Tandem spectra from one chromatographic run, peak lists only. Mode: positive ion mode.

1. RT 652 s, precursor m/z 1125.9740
572.476: 27
573.488: 25
574.488: 23
575.501: 53
576.503: 50
577.515: 31
578.520: 31
601.516: 30
602.517: 30
603.536: 26
604.531: 27
825.689: 46
826.700: 109
827.711: 43
828.709: 88
851.711: 51
852.714: 179
853.722: 27
854.728: 74
880.741: 21
1108.964: 24
1125.980: 1000

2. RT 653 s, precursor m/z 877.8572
576.505: 69
577.517: 617
578.520: 1000
603.533: 356
604.536: 728
860.776: 50

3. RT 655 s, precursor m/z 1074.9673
313.274: 14
519.434: 44
521.455: 57
523.472: 124
545.454: 63
547.471: 67
549.485: 119
551.503: 55
573.487: 78
575.498: 81
577.515: 100
578.515: 12
579.524: 17
601.516: 40
603.529: 36
775.658: 11
783.674: 23
801.691: 186
829.724: 27
829.749: 14
1014.807: 13
1074.956: 1000

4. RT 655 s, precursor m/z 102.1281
57.073: 11
58.069: 282
60.048: 255
60.084: 142
72.083: 61
74.099: 210
102.129: 1000

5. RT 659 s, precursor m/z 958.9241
575.503: 174
577.518: 67
601.518: 82
603.533: 634
605.549: 60
629.549: 91
631.564: 542
633.581: 57
657.580: 128
659.594: 1000
661.612: 214
685.612: 175
687.627: 86
941.850: 166

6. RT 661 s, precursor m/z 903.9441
601.518: 64
602.521: 133
603.534: 535
604.537: 1000
605.548: 88
606.552: 133
886.794: 78

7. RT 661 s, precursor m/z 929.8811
600.506: 43
601.519: 211
602.521: 428
603.534: 157
604.534: 258
606.557: 58
628.540: 83
629.548: 411
630.551: 1000
631.567: 237
632.569: 529
656.560: 53
912.812: 369

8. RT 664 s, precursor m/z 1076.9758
235.214: 15
263.238: 18
313.277: 12
521.460: 60
523.471: 231
547.470: 209
549.495: 58
551.505: 255
575.501: 91
577.517: 184
578.529: 11
579.531: 23
603.529: 21
803.711: 68
831.738: 17
991.853: 25
999.822: 21
1059.939: 24
1076.972: 1000

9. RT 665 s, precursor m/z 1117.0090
535.478: 25
537.490: 65
547.479: 22
549.488: 60
551.504: 24
561.489: 94
563.504: 111
565.516: 38
575.503: 141
577.517: 109
587.510: 35
589.520: 76
591.528: 28
601.515: 63
603.535: 27
817.739: 66
843.742: 149
845.754: 25
857.767: 53
871.783: 30
1099.983: 54
1117.012: 1000

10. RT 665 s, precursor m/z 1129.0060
547.473: 36
549.488: 70
551.501: 57
573.487: 228
575.503: 303
577.518: 206
599.502: 216
601.517: 187
603.532: 60
829.726: 155
837.731: 41
855.742: 800
857.756: 86
1111.978: 42
1129.006: 1000

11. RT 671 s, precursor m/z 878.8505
577.517: 657
578.521: 514
579.529: 1000
591.565: 120
603.530: 90
604.535: 296
605.545: 915
861.799: 57

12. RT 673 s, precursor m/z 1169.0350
575.498: 31
577.517: 39
587.498: 47
589.518: 65
591.535: 48
599.499: 47
601.516: 89
603.532: 47
613.512: 60
615.537: 62
851.744: 24
869.749: 340
871.769: 70
881.758: 48
883.770: 40
895.771: 169
1152.010: 15
1169.033: 1000

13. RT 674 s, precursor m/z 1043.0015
74.099: 14
504.515: 22
522.523: 40
758.740: 23
760.753: 238
778.757: 20
786.768: 306
788.787: 17
804.778: 37
1042.997: 1000

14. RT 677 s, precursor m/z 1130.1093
88.114: 40
573.478: 23
575.497: 44
576.509: 51
577.514: 66
578.520: 62
599.504: 25
600.515: 14
601.509: 19
602.513: 26
603.538: 29
604.538: 20
605.545: 25
606.544: 18
829.734: 17
830.734: 32
855.731: 24
855.754: 28
856.743: 149
1069.838: 24
1112.988: 19
1130.106: 1000

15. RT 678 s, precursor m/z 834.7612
521.448: 11
535.471: 174
537.487: 140
537.528: 16
547.471: 27
549.461: 12
549.486: 119
561.485: 227
561.543: 10
563.502: 174
575.500: 187
576.492: 10
576.509: 9
577.515: 117
589.515: 66
603.527: 19
817.700: 14
817.754: 12
832.038: 16
834.753: 1000

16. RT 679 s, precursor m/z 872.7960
573.486: 429
575.502: 1000
577.516: 148
599.502: 609
601.517: 305
855.741: 306

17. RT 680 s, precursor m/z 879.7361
577.516: 317
578.519: 633
579.527: 513
580.532: 605
603.529: 29
604.537: 93
605.545: 419
606.549: 628
879.736: 1000

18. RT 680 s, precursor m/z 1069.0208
504.507: 18
784.752: 84
786.766: 301
788.786: 48
804.777: 34
812.779: 119
814.808: 33
830.789: 13
840.826: 20
1069.008: 1000

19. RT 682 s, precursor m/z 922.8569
88.114: 23
369.351: 166
523.467: 36
551.495: 24
575.499: 70
577.512: 109
601.520: 103
603.539: 22
619.611: 24
621.588: 34
622.612: 26
623.497: 72
623.572: 165
625.519: 63
625.589: 210
649.505: 39
649.592: 369
651.604: 143
677.653: 35
905.747: 58
905.777: 28
922.853: 1000

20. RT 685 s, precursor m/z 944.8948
88.114: 65
575.503: 98
601.517: 99
603.530: 38
645.617: 691
647.633: 684
671.633: 444
673.646: 286
927.864: 258
944.888: 1000

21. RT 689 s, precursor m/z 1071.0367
83.088: 50
100.114: 103
522.530: 139
532.534: 72
550.547: 66
758.739: 47
760.762: 92
786.762: 612
788.775: 978
804.791: 97
806.808: 57
814.798: 1000
816.816: 71
832.806: 111
842.827: 137
842.856: 44
870.850: 69
1053.951: 40

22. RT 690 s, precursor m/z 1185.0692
575.502: 15
577.515: 16
601.516: 297
603.532: 219
605.546: 222
629.547: 42
631.562: 38
867.776: 26
883.773: 119
885.783: 245
911.795: 81
1168.036: 19
1185.067: 1000

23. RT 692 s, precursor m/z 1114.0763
812.780: 75
814.798: 282
816.814: 72
840.813: 269
842.828: 119
868.845: 84
1097.053: 1000

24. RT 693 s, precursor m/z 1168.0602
575.503: 22
576.505: 21
600.508: 20
601.517: 242
602.521: 271
603.530: 117
604.536: 113
627.536: 16
628.540: 17
866.829: 25
867.831: 94
868.836: 169
869.846: 48
870.853: 94
884.778: 23
893.847: 27
894.857: 58
895.873: 22
896.866: 45
1150.083: 19
1151.091: 273
1168.055: 1000

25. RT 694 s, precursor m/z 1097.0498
262.255: 59
264.266: 63
578.586: 71
586.587: 48
728.680: 56
756.720: 203
784.748: 160
786.759: 41
802.757: 43
812.765: 71
812.794: 147
814.799: 935
816.811: 179
816.842: 54
840.813: 1000
842.823: 351
868.854: 338

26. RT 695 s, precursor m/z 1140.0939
586.590: 59
754.701: 43
782.734: 139
810.770: 43
838.793: 71
840.814: 511
842.828: 435
866.830: 446
868.844: 353
894.858: 87
1123.069: 1000

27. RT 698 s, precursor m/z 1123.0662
236.241: 63
262.254: 80
264.261: 47
264.269: 113
586.592: 43
586.614: 48
754.695: 175
754.731: 49
782.731: 397
810.745: 71
814.787: 57
838.763: 60
838.806: 152
840.813: 600
842.831: 565
844.865: 63
866.830: 527
868.852: 373
894.847: 236
1105.935: 53
1105.984: 59
1123.074: 1000

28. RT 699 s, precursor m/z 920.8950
88.113: 61
549.485: 59
563.539: 67
577.515: 179
591.572: 83
619.601: 73
621.617: 874
647.633: 1000
649.648: 244
675.664: 135
903.868: 186
920.885: 999

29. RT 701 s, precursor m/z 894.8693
88.113: 243
262.255: 231
264.267: 347
523.468: 92
549.487: 283
573.496: 189
575.496: 146
579.516: 122
591.529: 95
594.543: 133
595.471: 211
597.489: 769
599.497: 562
601.517: 95
607.560: 155
612.605: 451
614.616: 328
621.614: 1000
623.499: 133
649.647: 407
877.726: 705
877.831: 98

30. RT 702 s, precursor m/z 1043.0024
603.528: 386
631.560: 258
659.592: 176
687.627: 161
713.645: 45
715.656: 303
743.689: 1000
1025.950: 53

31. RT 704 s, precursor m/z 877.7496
576.507: 57
577.518: 606
578.522: 1000
580.532: 43
603.534: 333
604.538: 641
860.774: 52

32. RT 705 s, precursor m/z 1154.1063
264.267: 74
598.594: 43
600.594: 80
782.742: 308
852.821: 77
854.833: 446
856.845: 627
868.855: 51
869.847: 78
870.853: 198
871.844: 139
871.872: 93
872.856: 57
880.845: 638
882.873: 147
896.867: 93
897.889: 101
995.902: 120
1058.758: 51
1137.092: 913
1137.146: 51
1154.112: 1000

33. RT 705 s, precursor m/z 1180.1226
264.270: 48
600.610: 143
794.759: 47
808.747: 146
878.829: 169
880.846: 1000
882.864: 852
894.853: 65
896.872: 44
897.877: 47
906.868: 56
908.884: 46
1021.932: 66
1163.099: 874

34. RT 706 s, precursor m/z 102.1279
57.075: 12
58.069: 281
60.048: 292
60.085: 160
72.084: 52
74.099: 189
102.129: 1000

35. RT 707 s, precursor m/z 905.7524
577.517: 73
578.520: 109
603.534: 302
604.537: 607
605.546: 614
606.550: 1000
631.571: 55
632.566: 140
888.798: 42

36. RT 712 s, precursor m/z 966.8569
88.112: 88
881.711: 87
881.745: 743
883.751: 41
884.748: 41
884.771: 82
908.769: 125
949.919: 57
966.855: 1000

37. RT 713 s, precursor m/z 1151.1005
262.252: 25
264.267: 40
586.587: 33
588.610: 19
612.600: 29
614.625: 27
782.733: 82
810.762: 56
866.831: 110
868.843: 474
870.864: 285
894.860: 235
896.879: 96
1151.092: 1000

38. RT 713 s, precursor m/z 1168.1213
614.622: 84
782.732: 145
810.768: 70
866.824: 137
868.843: 625
870.859: 421
894.860: 393
896.878: 99
1151.097: 1000

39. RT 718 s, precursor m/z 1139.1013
264.271: 25
600.603: 86
602.621: 22
620.630: 27
770.724: 35
784.737: 26
784.756: 105
840.855: 23
854.827: 138
856.845: 449
858.862: 157
870.845: 26
882.861: 438
884.852: 25
884.879: 64
896.875: 30
900.878: 55
1139.101: 1000

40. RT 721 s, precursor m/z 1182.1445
264.268: 40
782.733: 48
810.780: 132
880.847: 286
882.865: 743
884.878: 256
908.885: 122
1165.119: 1000
1182.146: 410

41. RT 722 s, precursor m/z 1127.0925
588.607: 26
606.619: 36
786.764: 44
842.826: 57
844.842: 308
862.860: 36
870.862: 392
872.879: 35
888.874: 39
898.893: 19
1127.101: 1000

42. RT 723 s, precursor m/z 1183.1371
603.530: 64
810.781: 46
811.768: 116
880.831: 58
881.850: 205
882.769: 44
882.858: 157
883.784: 71
883.864: 537
884.877: 47
885.877: 193
900.880: 65
909.881: 57
911.800: 52
1024.935: 77
1165.117: 58
1166.119: 1000
1183.139: 326

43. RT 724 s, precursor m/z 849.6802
549.488: 414
550.490: 732
551.502: 129
552.506: 190
575.502: 499
576.505: 1000
577.517: 246
578.519: 459
603.529: 57
604.535: 117
832.734: 43

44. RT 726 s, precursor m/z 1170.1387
784.755: 45
868.845: 190
870.858: 480
872.882: 59
896.877: 266
1153.116: 1000
1170.136: 107

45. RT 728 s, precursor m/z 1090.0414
88.113: 262
203.068: 188
231.054: 35
771.734: 259
785.682: 392
807.704: 199
879.732: 599
903.728: 210
903.798: 280
905.743: 281
907.796: 632
931.772: 213
1029.709: 299
1090.026: 1000

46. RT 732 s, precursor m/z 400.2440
74.099: 121
88.113: 1000
383.220: 79
400.249: 375

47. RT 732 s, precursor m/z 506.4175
74.102: 48
88.112: 191
116.144: 1000
506.419: 236

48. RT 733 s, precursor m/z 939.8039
59.064: 23
577.512: 11
617.547: 12
854.724: 94
857.734: 53
857.768: 14
879.729: 48
879.764: 17
881.754: 168
895.702: 10
939.815: 1000

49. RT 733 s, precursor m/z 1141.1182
599.498: 12
602.619: 18
620.623: 24
786.773: 35
856.827: 35
856.854: 31
858.866: 177
870.840: 12
884.879: 263
886.895: 19
902.888: 24
1141.116: 1000

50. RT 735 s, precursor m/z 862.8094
563.502: 1000
565.515: 157
575.501: 218
577.517: 436
589.517: 618
591.533: 124
603.533: 249
845.752: 69

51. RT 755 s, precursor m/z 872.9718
573.486: 482
575.501: 1000
577.517: 162
599.502: 659
601.517: 363
837.726: 50
855.741: 378

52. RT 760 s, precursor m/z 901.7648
600.506: 40
601.518: 528
602.522: 1000
603.533: 274
604.537: 510
884.777: 193

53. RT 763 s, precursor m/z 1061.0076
549.485: 14
577.517: 154
591.539: 11
605.548: 45
759.721: 46
761.736: 208
773.735: 9
787.752: 208
789.767: 9
815.780: 10
1061.016: 1000

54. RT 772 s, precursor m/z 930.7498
601.516: 100
602.519: 41
603.532: 510
605.542: 54
629.548: 111
630.552: 79
631.563: 1000
633.579: 139
913.817: 92
930.759: 509

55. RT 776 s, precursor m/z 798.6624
149.020: 68
167.037: 26
279.155: 30
391.282: 220
523.476: 133
524.433: 22
524.479: 361
525.478: 410
551.495: 44
552.504: 192
553.508: 179
798.663: 1000

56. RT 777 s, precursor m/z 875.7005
575.503: 582
576.506: 1000
577.518: 408
578.522: 689
601.519: 436
602.522: 871
603.533: 87
604.538: 173
858.760: 183
875.703: 71

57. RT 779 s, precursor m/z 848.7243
549.487: 774
551.502: 239
575.502: 1000
577.517: 496
603.532: 133

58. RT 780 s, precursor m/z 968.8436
88.113: 107
575.512: 21
601.499: 16
601.533: 16
883.762: 269
886.778: 11
908.770: 46
910.794: 57
951.799: 17
968.856: 1000

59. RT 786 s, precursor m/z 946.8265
88.113: 1000
601.519: 84
647.593: 55

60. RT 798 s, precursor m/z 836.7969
537.486: 640
549.487: 177
551.500: 148
563.501: 1000
565.518: 111
577.516: 513
591.534: 114

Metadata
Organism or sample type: Homo sapiens
Material: white adipose tissue
Treatment: vehicle control (untreated)
Method: positive ion mode
Project: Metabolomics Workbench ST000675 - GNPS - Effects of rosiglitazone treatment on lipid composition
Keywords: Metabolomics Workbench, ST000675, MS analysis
